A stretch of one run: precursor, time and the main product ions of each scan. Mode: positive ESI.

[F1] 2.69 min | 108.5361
S (> 30 %): 88.024; 89.006; 96.012; 97.025; 97.991; 98.010; 98.988; 106.032 | M (5–30 %): 78.888; 87.001

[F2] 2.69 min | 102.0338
S (> 30 %): 79.017; 88.022; 97.027 | M (5–30 %): 84.956; 87.935; 89.025; 91.028; 94.972 | W (≤ 5 %): 88.121; 91.049; 93.091; 100.031

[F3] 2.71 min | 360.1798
S (> 30 %): 105.035; 163.074 | M (5–30 %): 133.055; 163.101; 164.075; 188.052; 221.106; 236.062; 239.056; 256.851; 290.882; 296.959; 314.848; 345.024

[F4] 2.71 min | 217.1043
S (> 30 %): 105.032; 112.991; 113.974; 128.986; 143.993; 170.216; 176.927; 193.080; 195.047; 201.150; 217.102 | M (5–30 %): 146.988; 160.993; 204.059

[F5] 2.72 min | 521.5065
S (> 30 %): 160.993; 256.838; 273.082; 288.121; 300.854; 337.100; 361.404; 365.144; 394.743; 419.052; 439.145; 443.459; 478.190; 507.487

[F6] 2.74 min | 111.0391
S (> 30 %): 79.020; 84.007; 87.004; 88.022; 97.029; 99.014 | M (5–30 %): 100.019

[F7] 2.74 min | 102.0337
S (> 30 %): 79.017; 88.022 | M (5–30 %): 84.959; 84.981; 91.027; 97.029; 99.023; 100.030 | W (≤ 5 %): 88.002; 88.121

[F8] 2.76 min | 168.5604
S (> 30 %): 91.055; 92.061; 105.034; 105.963; 109.099; 122.095; 124.004; 133.979; 146.028; 150.968; 155.003; 155.050; 156.049; 161.061

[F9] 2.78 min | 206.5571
S (> 30 %): 105.035; 132.973; 144.002; 160.994; 162.052; 164.991; 179.072; 183.977; 187.083; 193.974; 195.050; 197.996; 198.018; 204.059

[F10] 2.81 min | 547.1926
S (> 30 %): 307.112; 337.104 | M (5–30 %): 115.961; 192.951; 220.066; 233.087; 238.080; 308.111; 330.993; 336.040; 337.165; 391.417; 406.984; 519.013

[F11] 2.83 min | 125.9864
S (> 30 %): 84.043; 84.958 | M (5–30 %): 111.045; 124.095; 125.989

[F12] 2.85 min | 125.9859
S (> 30 %): 82.003; 84.027; 84.959; 93.035; 125.987

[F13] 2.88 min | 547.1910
S (> 30 %): 337.106 | M (5–30 %): 220.066; 227.158; 233.077; 261.110; 273.990; 307.115; 319.118; 338.109; 339.108; 371.184; 395.482; 443.983; 508.234

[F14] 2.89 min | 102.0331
S (> 30 %): 79.018; 88.023; 97.027 | M (5–30 %): 82.021; 84.961; 91.024; 100.031

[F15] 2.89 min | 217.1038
S (> 30 %): 160.994; 217.103 | M (5–30 %): 105.033; 125.058; 154.939; 172.099; 179.004; 181.007; 183.988; 185.962; 186.122; 195.049; 207.060; 210.904

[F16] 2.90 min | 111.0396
S (> 30 %): 86.994; 88.023; 92.951; 96.008; 97.029

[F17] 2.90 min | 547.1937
S (> 30 %): 233.078; 337.104 | M (5–30 %): 211.100; 234.997; 338.116; 339.111; 388.860; 394.029; 409.145; 431.955; 482.985; 515.982; 519.126; 524.507

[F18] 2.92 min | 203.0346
S (> 30 %): 143.996; 144.989; 161.064; 163.025 | M (5–30 %): 84.959; 87.045; 88.036; 97.992; 105.032; 135.968; 144.105; 155.105; 182.118; 186.021

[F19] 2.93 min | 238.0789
S (> 30 %): 163.075 | M (5–30 %): 89.057; 99.083; 105.032; 117.094; 134.950; 157.945; 163.943; 169.048; 195.048; 196.926; 219.063; 228.001; 238.077

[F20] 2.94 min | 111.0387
S (> 30 %): 77.999; 87.004; 88.004; 88.023; 91.021; 96.992; 97.029; 99.013; 100.011; 106.014 | M (5–30 %): 108.881

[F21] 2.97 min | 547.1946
S (> 30 %): 337.105 | M (5–30 %): 125.965; 149.064; 233.072; 248.925; 320.981; 338.111; 339.111; 394.104; 412.005; 421.135; 424.938; 437.177; 480.890

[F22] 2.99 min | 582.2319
S (> 30 %): 268.122; 337.107 | M (5–30 %): 105.032; 186.110; 188.118; 267.155; 271.135; 333.039; 338.109; 365.133; 386.957; 416.906; 527.864; 580.312

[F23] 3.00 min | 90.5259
S (> 30 %): 79.018; 88.023 | M (5–30 %): 87.004; 88.002; 88.088 | W (≤ 5 %): 79.058; 89.020

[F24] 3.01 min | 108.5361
S (> 30 %): 87.003; 88.024; 96.011; 97.028; 106.032 | M (5–30 %): 97.991

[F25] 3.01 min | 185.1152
S (> 30 %): 162.006; 185.114 | M (5–30 %): 87.027; 99.061; 116.982; 119.960; 127.063; 133.838; 135.944; 141.981; 143.959; 145.109; 148.055; 175.020

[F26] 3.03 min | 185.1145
S (> 30 %): 143.996; 145.104; 162.008; 163.117; 185.115 | M (5–30 %): 92.103; 114.965; 153.056; 163.056; 167.105; 168.075; 179.019; 180.015; 181.957

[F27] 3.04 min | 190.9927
S (> 30 %): 149.967; 167.977 | M (5–30 %): 88.071; 98.062; 105.985; 125.096; 130.085; 135.961; 136.945; 155.110; 165.139; 166.984; 168.977; 183.026

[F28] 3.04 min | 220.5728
S (> 30 %): 79.052; 105.033; 109.040; 120.086; 160.988; 176.073; 179.003; 179.997; 181.057; 197.015; 198.007; 204.972; 212.979; 218.057

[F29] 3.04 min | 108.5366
S (> 30 %): 88.022; 96.008; 97.029; 98.017; 98.873; 100.101 | M (5–30 %): 98.899; 98.938

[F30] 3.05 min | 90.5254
S (> 30 %): 79.017; 88.024 | M (5–30 %): 78.929; 78.992; 79.107; 81.992; 87.001 | W (≤ 5 %): 88.082

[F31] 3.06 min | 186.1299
S (> 30 %): 99.069; 109.065; 127.093; 128.069; 135.083; 139.991; 143.999; 145.101; 145.958; 146.110; 162.057; 163.115; 164.106; 167.103

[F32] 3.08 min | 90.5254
S (> 30 %): 79.019; 88.023 | M (5–30 %): 76.027; 80.033 | W (≤ 5 %): 88.095

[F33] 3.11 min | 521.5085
S (> 30 %): 209.114; 261.116; 265.945; 302.059; 338.100; 339.401; 348.126; 381.062; 435.827; 443.016; 467.108; 498.994; 507.496; 508.010

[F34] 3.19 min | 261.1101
S (> 30 %): 261.114 | M (5–30 %): 141.052; 210.084; 222.048 | W (≤ 5 %): 76.926; 81.068; 100.988; 143.997; 183.139; 188.923; 200.130; 202.113; 221.044; 251.069

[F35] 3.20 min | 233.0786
S (> 30 %): 233.082 | M (5–30 %): 85.099; 105.035; 108.075; 129.095; 160.988; 171.138; 172.094; 172.136; 197.011; 209.065; 215.020; 218.066; 219.068

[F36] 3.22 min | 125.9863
S (> 30 %): 81.066; 84.960; 102.031; 115.048 | M (5–30 %): 93.037

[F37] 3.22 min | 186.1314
S (> 30 %): 97.995; 115.999; 119.977; 125.983; 141.090; 144.003; 145.101; 159.069; 162.006; 163.116; 164.112; 177.029; 180.026; 181.130

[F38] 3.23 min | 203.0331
S (> 30 %): 83.007; 106.040; 119.962; 123.123; 138.965; 144.116; 144.993; 162.008; 167.043; 169.876; 178.996; 180.018; 185.065; 185.122

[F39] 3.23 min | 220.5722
S (> 30 %): 105.033; 117.001; 160.994; 163.933; 185.119; 197.010; 200.057; 203.004; 209.062; 218.073; 219.059 | M (5–30 %): 83.083; 179.003; 200.955

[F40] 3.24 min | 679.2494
S (> 30 %): 337.105; 365.136 | M (5–30 %): 335.209; 338.108; 338.731; 340.115; 355.210; 365.719; 366.138; 367.138; 416.070; 416.127; 612.982; 633.571

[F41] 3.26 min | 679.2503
S (> 30 %): 337.105; 365.136 | M (5–30 %): 338.109; 366.138; 616.172 | W (≤ 5 %): 293.819; 295.082; 364.754; 365.200; 524.188; 537.597; 576.014; 603.255; 656.632

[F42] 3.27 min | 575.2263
S (> 30 %): 261.111; 337.105; 365.136 | M (5–30 %): 164.965; 233.075; 261.065; 262.081; 262.111; 336.999; 338.106; 364.063; 365.209; 366.133; 368.271

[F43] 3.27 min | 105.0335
S (> 30 %): 87.726; 105.036

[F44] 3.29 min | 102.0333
S (> 30 %): 79.018; 88.023 | M (5–30 %): 82.021; 84.957; 88.086; 91.032; 92.031; 94.027; 97.029; 97.993; 100.027 | W (≤ 5 %): 82.106; 88.058; 88.103

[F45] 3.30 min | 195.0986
S (> 30 %): 85.102; 96.090; 97.026; 102.970; 105.034; 116.001; 130.052; 131.081; 136.072; 167.974; 170.961; 175.957; 181.049; 195.095

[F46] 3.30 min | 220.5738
S (> 30 %): 105.032; 147.048; 157.835; 159.079; 160.987; 165.070; 173.105; 177.954; 179.001; 197.007; 198.032; 207.052; 209.065; 215.021

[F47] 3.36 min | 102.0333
S (> 30 %): 79.018; 88.023; 97.029 | M (5–30 %): 80.017; 84.959; 85.091; 89.042; 91.025; 100.031 | W (≤ 5 %): 79.089; 89.066; 100.005

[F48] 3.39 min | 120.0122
S (> 30 %): 88.022; 96.998; 97.026; 102.017; 106.032; 107.032; 109.026; 110.029; 113.968; 113.982; 120.009

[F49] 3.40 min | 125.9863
S (> 30 %): 81.088; 84.960 | M (5–30 %): 114.027

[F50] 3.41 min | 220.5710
S (> 30 %): 101.983; 105.035; 149.027; 174.980; 179.006; 190.138; 192.970; 197.048; 199.021; 203.038; 209.062; 211.062; 216.024; 219.051

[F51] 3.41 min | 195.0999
S (> 30 %): 85.940; 108.961; 133.103; 136.074; 149.100; 150.021; 151.097; 153.945; 154.971; 161.870; 170.977; 177.109; 195.097 | M (5–30 %): 167.084

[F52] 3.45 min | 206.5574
S (> 30 %): 105.034; 105.068; 106.036; 132.973; 153.012; 167.015; 173.102; 183.188; 187.023; 187.070; 189.123; 193.023; 198.018; 204.056

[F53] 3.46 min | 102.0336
S (> 30 %): 88.023 | M (5–30 %): 79.017; 84.961; 91.025; 92.100; 97.028; 100.074 | W (≤ 5 %): 84.937; 90.972; 97.118; 100.035

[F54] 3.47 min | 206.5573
S (> 30 %): 105.033; 109.099; 125.990; 137.964; 160.988; 165.119; 166.053; 177.019; 179.126; 183.185; 185.098; 195.048; 196.101; 196.143

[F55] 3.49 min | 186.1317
S (> 30 %): 143.999; 162.007; 163.114; 180.026; 181.135; 186.128 | M (5–30 %): 96.088; 101.060; 125.985; 145.101; 156.020; 164.121; 166.971; 169.089

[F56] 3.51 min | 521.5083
S (> 30 %): 149.064; 158.085; 163.076; 202.104; 265.912; 282.129; 296.093; 313.228; 331.130; 435.085; 439.370; 471.929; 480.929; 498.504

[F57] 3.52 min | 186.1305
S (> 30 %): 140.998; 163.115; 186.131 | M (5–30 %): 99.064; 127.093; 128.087; 143.997; 145.105; 146.995; 161.968; 162.010; 167.114; 180.023; 181.127

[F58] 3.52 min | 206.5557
S (> 30 %): 105.033; 195.052 | M (5–30 %): 97.029; 115.999; 134.045; 149.101; 162.014; 163.099; 164.984; 179.022; 180.005; 186.988; 191.088; 195.133

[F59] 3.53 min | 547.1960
S (> 30 %): 337.106 | M (5–30 %): 233.078; 268.926; 295.078; 310.314; 338.115; 365.143; 463.013; 474.190; 488.554; 505.280; 519.003; 522.601; 526.989

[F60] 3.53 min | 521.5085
S (> 30 %): 130.088; 199.184; 217.981; 230.034; 269.810; 309.974; 315.089; 345.671; 365.137; 379.953; 399.689; 498.489; 507.498; 519.275

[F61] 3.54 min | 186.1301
S (> 30 %): 99.069; 109.032; 121.068; 126.980; 127.089; 145.107; 153.046; 154.956; 162.007; 162.032; 163.114; 176.071; 184.090; 186.133

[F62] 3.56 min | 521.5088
S (> 30 %): 160.991; 163.068; 197.141; 270.179; 306.947; 350.906; 365.132; 378.083; 389.044; 391.857; 394.198; 498.491; 511.516; 515.088

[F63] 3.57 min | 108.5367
S (> 30 %): 95.007; 98.017; 101.076 | M (5–30 %): 81.940; 86.005; 100.079

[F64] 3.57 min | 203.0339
S (> 30 %): 97.065; 109.101; 124.989; 143.993; 144.992; 151.051; 162.006; 163.000; 170.034; 178.999; 191.113; 192.093; 198.001; 200.018

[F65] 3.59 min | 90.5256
S (> 30 %): 88.021; 88.286 | M (5–30 %): 79.017; 79.521

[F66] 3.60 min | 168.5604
S (> 30 %): 98.958; 105.035; 108.962; 109.069; 126.971; 129.961; 146.033; 148.060; 149.975; 151.095; 151.114; 154.066; 157.117; 158.040

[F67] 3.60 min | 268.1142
S (> 30 %): 96.090; 146.122; 151.156; 163.071; 173.097; 183.018; 209.152; 228.154; 229.212; 244.087; 249.138; 258.051; 258.115; 265.093

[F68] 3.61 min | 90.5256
S (> 30 %): 79.018; 88.023 | M (5–30 %): 78.000; 87.001

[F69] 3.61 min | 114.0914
S (> 30 %): 114.093 | M (5–30 %): 95.048; 97.067; 99.020; 103.036 | W (≤ 5 %): 96.111

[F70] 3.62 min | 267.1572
S (> 30 %): 95.085; 123.045; 149.095; 167.112; 186.112; 197.160; 200.130; 202.110; 209.160; 215.023; 231.091; 237.068; 261.107; 267.159

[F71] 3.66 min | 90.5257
S (> 30 %): 79.017; 85.519; 87.551; 88.025; 90.526 | M (5–30 %): 79.520; 88.525

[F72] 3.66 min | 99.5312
S (> 30 %): 79.019; 88.024; 90.009; 97.027; 97.993

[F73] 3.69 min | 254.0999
S (> 30 %): 105.032; 117.087; 161.996; 163.076; 172.097; 194.081; 195.099; 213.011; 219.074; 226.122; 232.041; 233.154; 234.084; 254.099

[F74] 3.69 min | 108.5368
S (> 30 %): 78.016; 90.920; 97.029; 97.991; 99.016

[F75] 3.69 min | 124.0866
S (> 30 %): 84.957; 91.027; 100.029; 107.060; 109.030; 112.034; 124.087

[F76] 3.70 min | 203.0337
S (> 30 %): 97.987; 109.065; 117.855; 143.995; 145.090; 162.006; 179.099; 181.033; 186.046; 186.067; 189.136; 193.091; 195.108; 199.055

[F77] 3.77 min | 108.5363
S (> 30 %): 97.029; 98.017; 100.956

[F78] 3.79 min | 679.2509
S (> 30 %): 337.105; 365.137 | M (5–30 %): 240.142; 337.148; 338.106; 366.139; 456.525; 463.039; 646.604; 677.340 | W (≤ 5 %): 105.040; 180.226; 364.071; 507.589

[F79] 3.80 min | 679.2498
S (> 30 %): 337.105; 365.137; 366.140 | M (5–30 %): 187.238; 243.097; 322.140; 338.113; 365.038; 365.240; 395.751; 411.117; 548.587; 573.654; 594.187

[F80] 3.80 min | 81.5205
S (> 30 %): 78.856; 79.019

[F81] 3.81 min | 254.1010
S (> 30 %): 87.044; 91.051; 105.032; 155.975; 172.095; 172.117; 176.036; 195.080; 195.101; 208.807; 209.068; 217.078; 236.132; 250.122

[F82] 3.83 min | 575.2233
S (> 30 %): 261.108; 262.113; 337.106; 365.138 | M (5–30 %): 249.120; 258.134; 325.245; 338.108; 367.145; 396.400; 450.015; 500.096; 518.029; 531.291

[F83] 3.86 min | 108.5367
S (> 30 %): 90.947; 97.032; 98.015; 106.032 | M (5–30 %): 99.022

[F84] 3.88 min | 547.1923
S (> 30 %): 233.077; 337.104 | M (5–30 %): 172.094; 225.125; 230.040; 314.062; 320.796; 338.110; 367.923; 459.989; 469.013; 487.259; 516.998; 545.058

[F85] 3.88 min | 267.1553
S (> 30 %): 267.156 | M (5–30 %): 109.063; 121.987; 146.054; 160.049; 194.975; 207.078; 231.067; 237.111; 239.985; 242.998; 244.139; 250.062; 265.148

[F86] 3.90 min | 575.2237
S (> 30 %): 337.104; 365.135; 366.140 | M (5–30 %): 218.951; 233.075; 259.102; 261.107; 262.108; 319.139; 338.104; 339.110; 368.438; 449.837; 514.176

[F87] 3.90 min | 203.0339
S (> 30 %): 143.998; 162.008; 185.115; 188.123; 200.095 | M (5–30 %): 87.044; 97.989; 107.001; 119.061; 123.045; 130.088; 144.098; 180.020; 198.135

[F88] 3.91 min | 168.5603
S (> 30 %): 84.962; 105.031; 105.070; 109.074; 110.062; 119.045; 122.101; 129.020; 133.060; 139.052; 139.987; 150.965; 157.044; 158.050

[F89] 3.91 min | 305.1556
S (> 30 %): 107.046; 149.061; 163.078; 173.081; 189.136; 224.195; 225.092; 227.089; 228.036; 238.073; 239.170; 249.047; 269.053; 305.155

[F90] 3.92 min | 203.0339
S (> 30 %): 84.962; 97.987; 105.036; 130.084; 143.997; 144.026; 157.084; 162.009; 178.974; 179.005; 179.120; 180.013 | M (5–30 %): 160.955; 183.080

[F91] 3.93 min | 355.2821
S (> 30 %): 106.038; 185.041; 216.092; 219.981; 233.913; 261.884; 283.015; 296.069; 309.163; 313.210; 331.065; 338.222; 353.186; 355.283

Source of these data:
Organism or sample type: Homo sapiens
Acquired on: maXis (Bruker Daltonics maXis series)
Preparation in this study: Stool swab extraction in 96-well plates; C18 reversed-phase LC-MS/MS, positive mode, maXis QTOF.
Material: human stool
Dataset: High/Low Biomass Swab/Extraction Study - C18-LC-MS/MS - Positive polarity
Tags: HighBiomass, LowBiomass
Repository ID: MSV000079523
